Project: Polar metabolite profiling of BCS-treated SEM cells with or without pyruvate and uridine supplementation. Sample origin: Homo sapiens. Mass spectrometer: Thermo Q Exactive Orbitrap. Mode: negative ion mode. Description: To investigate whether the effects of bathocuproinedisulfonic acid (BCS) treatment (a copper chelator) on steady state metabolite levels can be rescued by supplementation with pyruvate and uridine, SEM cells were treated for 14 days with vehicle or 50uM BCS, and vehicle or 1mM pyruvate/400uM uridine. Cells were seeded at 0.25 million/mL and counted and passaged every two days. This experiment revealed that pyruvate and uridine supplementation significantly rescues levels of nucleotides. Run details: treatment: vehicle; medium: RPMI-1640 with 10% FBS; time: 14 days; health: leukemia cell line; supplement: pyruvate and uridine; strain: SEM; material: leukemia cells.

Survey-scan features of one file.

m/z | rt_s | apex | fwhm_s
502.013 | 827 | 1.4e5 | 8
441.943 | 827 | 1.3e5 | 9
135.030 | 828 | 9.0e5 | 19
342.045 | 828 | 7.1e5 | 12
117.019 | 828 | 5.3e5 | 23
447.942 | 828 | 2.2e5 | 9
112.988 | 828 | 2.2e5 | 8
364.027 | 828 | 2.0e5 | 12
216.051 | 828 | 1.9e5 | 11
159.527 | 828 | 1.4e5 | 11
444.942 | 828 | 1.4e5 | 9
445.941 | 828 | 1.4e5 | 10
446.943 | 828 | 1.1e5 | 8
284.041 | 828 | 6.1e4 | 8
289.020 | 829 | 9.3e4 | 12
128.035 | 829 | 4.1e5 | 60
516.967 | 829 | 1.2e5 | 17
185.987 | 829 | 6.2e4 | 125
198.954 | 834 | 7.8e4 | 281
175.017 | 835 | 6.3e4 | 19
112.988 | 839 | 2.2e5 | 11
74.991 | 839 | 1.9e5 | 259
135.030 | 845 | 9.9e5 | 45
117.019 | 845 | 5.4e5 | 17
112.988 | 845 | 2.9e5 | 6
229.976 | 845 | 1.7e5 | 85
175.017 | 845 | 6.1e4 | 42
347.026 | 848 | 3.3e5 | 17
146.025 | 848 | 6.6e4 | 321
135.045 | 848 | 6.3e4 | 321
195.086 | 851 | 2.9e5 | 22
93.019 | 851 | 7.7e4 | 99
369.198 | 852 | 1.4e5 | 14
131.083 | 852 | 5.2e5 | 12
205.095 | 852 | 1.3e5 | 18
379.206 | 852 | 1.3e5 | 14
235.079 | 852 | 9.5e4 | 20
182.109 | 852 | 6.4e4 | 15
156.078 | 852 | 6.1e4 | 18
183.113 | 854 | 1.3e6 | 20
121.029 | 854 | 6.7e5 | 99
117.019 | 854 | 5.4e5 | 11
112.988 | 854 | 2.1e5 | 9
138.093 | 854 | 1.7e5 | 20
237.124 | 854 | 1.3e5 | 323
178.060 | 854 | 1.0e5 | 23
128.035 | 855 | 3.7e5 | 60
319.013 | 857 | 7.0e4 | 25
293.176 | 862 | 3.1e5 | 505
112.988 | 865 | 2.2e5 | 8
272.883 | 865 | 1.5e5 | 42
442.932 | 865 | 8.4e4 | 15
194.906 | 866 | 5.1e5 | 50
116.928 | 868 | 3.9e5 | 40
177.092 | 871 | 6.9e4 | 319
195.906 | 872 | 7.7e4 | 48
254.982 | 875 | 4.7e5 | 12
80.965 | 882 | 4.2e5 | 16
112.988 | 882 | 1.9e5 | 12
112.937 | 882 | 6.7e4 | 20
519.049 | 885 | 7.6e4 | 14
258.921 | 886 | 1.1e5 | 259
112.988 | 888 | 1.7e5 | 5
213.999 | 894 | 2.0e5 | 175
112.988 | 902 | 1.9e5 | 14
134.046 | 902 | 8.0e4 | 200
254.981 | 905 | 1.5e5 | 10
170.009 | 905 | 6.6e4 | 164
128.035 | 910 | 3.6e5 | 37
112.988 | 914 | 1.8e5 | 5
238.892 | 918 | 1.0e5 | 14
366.970 | 919 | 8.7e4 | 22
135.030 | 921 | 9.0e5 | 56
121.029 | 921 | 6.6e5 | 68
378.988 | 921 | 2.8e5 | 16
93.019 | 921 | 6.1e4 | 123
432.942 | 922 | 1.2e5 | 16
410.904 | 922 | 6.1e4 | 19
112.988 | 922 | 2.0e5 | 8
413.959 | 922 | 1.7e5 | 16
171.066 | 922 | 1.2e5 | 330
158.127 | 922 | 1.1e5 | 324
322.980 | 923 | 8.2e4 | 20
213.982 | 924 | 4.3e5 | 25
426.955 | 924 | 1.8e5 | 4
168.984 | 924 | 1.0e5 | 19
167.976 | 924 | 1.0e5 | 15
212.973 | 924 | 8.0e4 | 17
166.054 | 925 | 1.9e5 | 321
117.019 | 931 | 5.0e5 | 14
444.947 | 934 | 1.2e5 | 17
335.008 | 939 | 8.8e4 | 16
141.002 | 939 | 1.2e5 | 16
117.019 | 941 | 4.7e5 | 9
90.971 | 944 | 9.1e4 | 318
351.003 | 947 | 6.7e4 | 20
128.035 | 947 | 3.6e5 | 8
135.030 | 949 | 8.9e5 | 11
117.019 | 949 | 5.0e5 | 17
128.035 | 952 | 3.4e5 | 11
271.987 | 952 | 1.1e5 | 12
135.945 | 953 | 1.0e5 | 293
779.963 | 956 | 6.6e4 | 20
389.475 | 958 | 6.5e4 | 20
406.902 | 959 | 1.2e5 | 155
91.022 | 962 | 1.5e6 | 6
135.030 | 962 | 8.1e5 | 11
363.977 | 966 | 1.8e5 | 17
135.030 | 969 | 9.3e5 | 6
128.035 | 969 | 3.6e5 | 14
117.019 | 970 | 5.1e5 | 14
127.004 | 970 | 2.3e5 | 109
232.925 | 970 | 1.3e5 | 149
173.958 | 970 | 6.2e4 | 221
91.022 | 973 | 1.4e6 | 16
135.030 | 975 | 8.4e5 | 12
172.958 | 975 | 6.0e5 | 228
154.947 | 975 | 2.0e5 | 217
112.988 | 978 | 1.7e5 | 5
112.988 | 983 | 1.8e5 | 6
128.035 | 984 | 3.5e5 | 12
91.022 | 990 | 1.4e6 | 9
135.030 | 990 | 9.3e5 | 11
117.019 | 990 | 5.3e5 | 28
128.035 | 990 | 3.6e5 | 6
161.046 | 990 | 7.5e4 | 321
112.988 | 992 | 1.8e5 | 5
135.030 | 997 | 8.8e5 | 6
128.035 | 997 | 3.5e5 | 22
328.925 | 998 | 1.7e5 | 157
112.988 | 998 | 1.6e5 | 9
91.022 | 1001 | 1.4e6 | 11
80.965 | 1001 | 4.0e5 | 56
86.025 | 1003 | 6.2e4 | 319
112.988 | 1006 | 1.4e5 | 5
135.030 | 1008 | 8.2e5 | 16
117.019 | 1011 | 5.2e5 | 12
314.886 | 1011 | 8.3e4 | 139
250.948 | 1014 | 1.2e5 | 132
128.035 | 1019 | 3.2e5 | 20
135.030 | 1022 | 8.4e5 | 12
112.988 | 1023 | 1.3e5 | 5
156.943 | 1023 | 6.3e4 | 211
117.019 | 1028 | 4.8e5 | 20
112.988 | 1028 | 1.4e5 | 12
91.022 | 1029 | 1.4e6 | 53
135.030 | 1036 | 8.4e5 | 14
117.019 | 1040 | 4.9e5 | 8
128.035 | 1043 | 3.3e5 | 12
112.988 | 1047 | 1.5e5 | 20
172.970 | 1051 | 9.4e4 | 118
254.919 | 1053 | 7.8e4 | 83
154.960 | 1054 | 7.2e4 | 111
94.993 | 1056 | 2.3e5 | 112
135.030 | 1059 | 8.4e5 | 88
204.913 | 1059 | 7.4e4 | 58
128.035 | 1061 | 3.5e5 | 32
89.024 | 1065 | 7.6e5 | 130
117.019 | 1065 | 5.7e5 | 74
80.965 | 1065 | 3.9e5 | 141
112.988 | 1065 | 1.9e5 | 9
129.030 | 1067 | 1.2e5 | 325
109.041 | 1070 | 9.4e4 | 313
200.957 | 1070 | 9.1e4 | 8
100.040 | 1070 | 7.3e4 | 225
966.017 | 1071 | 9.2e4 | 7
944.025 | 1073 | 1.5e5 | 6
845.730 | 1073 | 1.0e5 | 4
140.934 | 1074 | 2.2e5 | 23
163.014 | 1074 | 1.4e5 | 4
123.003 | 1074 | 9.5e4 | 6
139.001 | 1074 | 8.4e4 | 6
122.962 | 1076 | 2.0e5 | 9
306.922 | 1076 | 1.3e5 | 40
726.779 | 1076 | 1.1e5 | 6
138.999 | 1076 | 1.0e5 | 10
439.862 | 1076 | 9.9e4 | 6
120.972 | 1076 | 7.6e4 | 63
82.086 | 1076 | 6.9e4 | 6
654.302 | 1076 | 6.2e4 | 4
180.926 | 1077 | 7.4e5 | 28
759.766 | 1077 | 4.4e5 | 22
458.826 | 1077 | 2.8e5 | 16
124.001 | 1077 | 2.4e5 | 9
122.972 | 1077 | 2.2e5 | 9
188.948 | 1077 | 2.1e5 | 7
372.894 | 1077 | 1.4e5 | 31
220.919 | 1077 | 1.4e5 | 11
162.969 | 1077 | 1.3e5 | 6
73.978 | 1077 | 9.1e4 | 6
282.940 | 1077 | 8.8e4 | 7
191.950 | 1077 | 8.8e4 | 9
310.877 | 1077 | 6.6e4 | 18
478.857 | 1078 | 7.8e4 | 34
286.890 | 1079 | 6.9e5 | 25
408.884 | 1079 | 3.1e5 | 12
294.920 | 1079 | 2.8e5 | 6
244.963 | 1079 | 2.5e5 | 18
168.962 | 1079 | 1.6e5 | 25
222.915 | 1079 | 8.6e4 | 9
190.955 | 1080 | 9.3e5 | 31
162.953 | 1080 | 4.2e5 | 16
673.799 | 1080 | 3.0e5 | 16
288.887 | 1080 | 2.4e5 | 26
103.413 | 1080 | 2.1e5 | 12
498.819 | 1080 | 1.8e5 | 19
136.983 | 1080 | 1.7e5 | 10
84.991 | 1080 | 1.6e5 | 15
417.902 | 1080 | 1.5e5 | 18
375.923 | 1080 | 1.4e5 | 19
386.881 | 1080 | 1.4e5 | 4
76.199 | 1080 | 1.3e5 | 16
123.003 | 1080 | 1.2e5 | 13
189.008 | 1080 | 1.1e5 | 19
295.038 | 1080 | 1.1e5 | 26
82.087 | 1080 | 1.1e5 | 6
335.398 | 1080 | 1.1e5 | 9
257.921 | 1080 | 8.8e4 | 6
325.184 | 1080 | 6.8e4 | 4
646.791 | 1081 | 2.2e5 | 8
334.938 | 1081 | 1.8e5 | 26
294.938 | 1081 | 1.8e5 | 28
359.891 | 1081 | 7.0e4 | 6
368.384 | 1082 | 1.5e6 | 22
272.921 | 1082 | 1.2e6 | 16
336.900 | 1082 | 1.0e6 | 26
164.978 | 1082 | 9.8e5 | 32
246.898 | 1082 | 8.5e5 | 22
362.891 | 1082 | 8.4e5 | 25
613.301 | 1082 | 6.7e5 | 16
739.261 | 1082 | 6.4e5 | 20
686.281 | 1082 | 6.2e5 | 18
826.733 | 1082 | 5.4e5 | 22
614.804 | 1082 | 5.3e5 | 19
732.094 | 1082 | 4.9e5 | 20
560.317 | 1082 | 4.7e5 | 20
845.229 | 1082 | 4.6e5 | 15
162.967 | 1082 | 4.5e5 | 31
392.855 | 1082 | 4.5e5 | 23
188.930 | 1082 | 3.0e5 | 25
898.710 | 1082 | 3.0e5 | 16
99.006 | 1082 | 3.0e5 | 29
294.890 | 1082 | 2.9e5 | 26
188.932 | 1082 | 2.6e5 | 9
692.785 | 1082 | 2.2e5 | 15
228.916 | 1082 | 1.9e5 | 9
228.837 | 1082 | 1.7e5 | 10
661.774 | 1082 | 1.6e5 | 8
230.947 | 1082 | 1.4e5 | 4
335.057 | 1082 | 1.1e5 | 22
402.372 | 1082 | 1.0e5 | 16
102.990 | 1082 | 9.9e4 | 19
355.901 | 1082 | 9.8e4 | 7
408.856 | 1082 | 8.0e4 | 6
648.119 | 1082 | 7.9e4 | 7
412.886 | 1082 | 7.6e4 | 10
683.443 | 1083 | 5.4e5 | 13
400.923 | 1083 | 2.1e5 | 25
294.876 | 1083 | 1.6e5 | 26
228.913 | 1083 | 1.3e5 | 21
440.924 | 1083 | 1.2e5 | 26
460.825 | 1083 | 8.2e4 | 28
661.451 | 1083 | 7.7e4 | 7
202.953 | 1083 | 1.3e6 | 28
908.710 | 1083 | 1.2e6 | 22
256.926 | 1083 | 1.1e6 | 29
802.741 | 1083 | 9.3e5 | 18
754.087 | 1083 | 7.2e5 | 15
873.383 | 1083 | 6.6e5 | 18
666.282 | 1083 | 6.5e5 | 18
825.230 | 1083 | 6.4e5 | 18
269.958 | 1083 | 5.9e5 | 29
719.265 | 1083 | 5.8e5 | 20
860.052 | 1083 | 5.6e5 | 18
588.836 | 1083 | 5.2e5 | 22
931.193 | 1083 | 4.1e5 | 10
772.750 | 1083 | 4.0e5 | 20
295.405 | 1083 | 3.7e5 | 13
944.027 | 1083 | 3.3e5 | 15
400.846 | 1083 | 3.1e5 | 23
124.001 | 1083 | 3.0e5 | 10
825.396 | 1083 | 3.0e5 | 6
767.750 | 1083 | 2.7e5 | 9
176.976 | 1083 | 2.2e5 | 29
162.905 | 1083 | 2.2e5 | 19
454.351 | 1083 | 1.9e5 | 18
564.792 | 1083 | 1.6e5 | 15
394.852 | 1083 | 1.6e5 | 26
297.914 | 1083 | 1.5e5 | 19
163.994 | 1083 | 1.5e5 | 12
403.878 | 1083 | 1.5e5 | 18
315.402 | 1083 | 1.4e5 | 7
334.734 | 1083 | 1.4e5 | 15
122.931 | 1083 | 1.3e5 | 13
76.200 | 1083 | 1.3e5 | 13
284.958 | 1083 | 1.1e5 | 23
93.861 | 1083 | 1.1e5 | 13
400.655 | 1083 | 1.1e5 | 25
641.778 | 1083 | 9.9e4 | 19
294.769 | 1083 | 9.9e4 | 29
613.802 | 1084 | 1.2e6 | 21
442.865 | 1084 | 6.3e5 | 22
484.850 | 1084 | 5.7e5 | 22
633.296 | 1084 | 5.6e5 | 15
620.815 | 1084 | 2.6e5 | 7
567.831 | 1084 | 2.3e5 | 9
654.793 | 1084 | 2.0e5 | 15
574.821 | 1084 | 2.0e5 | 15
334.854 | 1084 | 1.7e5 | 26
228.908 | 1084 | 1.6e5 | 28
440.911 | 1084 | 9.8e4 | 25
449.861 | 1084 | 7.4e4 | 19
294.948 | 1084 | 7.2e4 | 7
314.900 | 1085 | 1.4e6 | 23
96.988 | 1085 | 1.3e6 | 34
82.975 | 1085 | 1.0e6 | 16
296.920 | 1085 | 9.7e5 | 22
970.688 | 1085 | 7.1e5 | 19
480.852 | 1085 | 5.9e5 | 24
352.862 | 1085 | 5.7e5 | 25
79.865 | 1085 | 3.1e5 | 7
248.895 | 1085 | 2.9e5 | 21
134.973 | 1085 | 2.9e5 | 26
343.897 | 1085 | 2.8e5 | 12
845.730 | 1085 | 2.7e5 | 19
182.923 | 1085 | 2.4e5 | 31
803.073 | 1085 | 2.3e5 | 12
951.194 | 1085 | 2.1e5 | 9
909.037 | 1085 | 1.8e5 | 10
628.830 | 1085 | 1.7e5 | 19
600.816 | 1085 | 1.5e5 | 18
293.919 | 1085 | 1.1e5 | 9
188.956 | 1085 | 1.0e5 | 9
523.866 | 1085 | 1.0e5 | 6
83.726 | 1085 | 9.5e4 | 16
277.925 | 1086 | 5.6e5 | 25
758.759 | 1086 | 1.4e6 | 23
482.871 | 1086 | 1.4e6 | 24
144.975 | 1086 | 1.2e6 | 31
950.692 | 1086 | 8.3e5 | 18
792.245 | 1086 | 6.1e5 | 19
789.408 | 1086 | 5.8e5 | 19
983.677 | 1086 | 5.5e5 | 19
150.962 | 1086 | 4.2e5 | 32
898.210 | 1086 | 4.1e5 | 10
171.960 | 1086 | 4.0e5 | 31
706.783 | 1086 | 3.5e5 | 12
203.986 | 1086 | 3.4e5 | 28
966.016 | 1086 | 3.3e5 | 7
789.742 | 1086 | 3.0e5 | 9
860.386 | 1086 | 2.8e5 | 10
895.707 | 1086 | 2.7e5 | 10
812.748 | 1086 | 2.2e5 | 9
156.955 | 1086 | 2.2e5 | 26
103.413 | 1086 | 2.2e5 | 7
165.973 | 1086 | 2.1e5 | 16
82.973 | 1086 | 1.9e5 | 23
840.763 | 1086 | 1.9e5 | 19
242.947 | 1086 | 1.7e5 | 19
73.978 | 1086 | 1.7e5 | 7
91.638 | 1086 | 1.7e5 | 19
70.313 | 1086 | 1.4e5 | 10
138.999 | 1086 | 1.3e5 | 15
85.752 | 1086 | 1.3e5 | 6
683.778 | 1086 | 1.2e5 | 12
363.886 | 1086 | 1.2e5 | 19
760.764 | 1086 | 1.2e5 | 13
359.892 | 1086 | 9.6e4 | 9
590.815 | 1086 | 8.9e4 | 10
176.028 | 1086 | 8.3e4 | 6
579.811 | 1087 | 1.4e6 | 20
548.828 | 1087 | 3.2e5 | 19
540.819 | 1087 | 7.1e4 | 6
453.850 | 1087 | 1.4e6 | 20
864.723 | 1087 | 1.2e6 | 19
230.936 | 1087 | 1.1e6 | 26
838.062 | 1087 | 9.1e5 | 13
526.828 | 1087 | 8.7e5 | 19
772.250 | 1087 | 6.6e5 | 18
91.639 | 1087 | 5.0e5 | 22
767.418 | 1087 | 4.8e5 | 23
468.855 | 1087 | 4.5e5 | 25
309.951 | 1087 | 4.3e5 | 28
895.373 | 1087 | 4.2e5 | 23
779.763 | 1087 | 3.0e5 | 6
878.715 | 1087 | 2.4e5 | 20
354.860 | 1087 | 2.3e5 | 21
825.062 | 1087 | 2.2e5 | 4
271.945 | 1087 | 2.1e5 | 6
580.313 | 1087 | 2.0e5 | 13
832.744 | 1087 | 2.0e5 | 13
246.942 | 1087 | 1.8e5 | 13
732.763 | 1087 | 1.4e5 | 6
100.219 | 1087 | 1.1e5 | 23
401.079 | 1087 | 1.1e5 | 22
667.285 | 1087 | 1.0e5 | 19
122.025 | 1087 | 1.0e5 | 6
694.759 | 1087 | 1.0e5 | 3
489.853 | 1087 | 9.9e4 | 22
654.301 | 1087 | 9.1e4 | 9
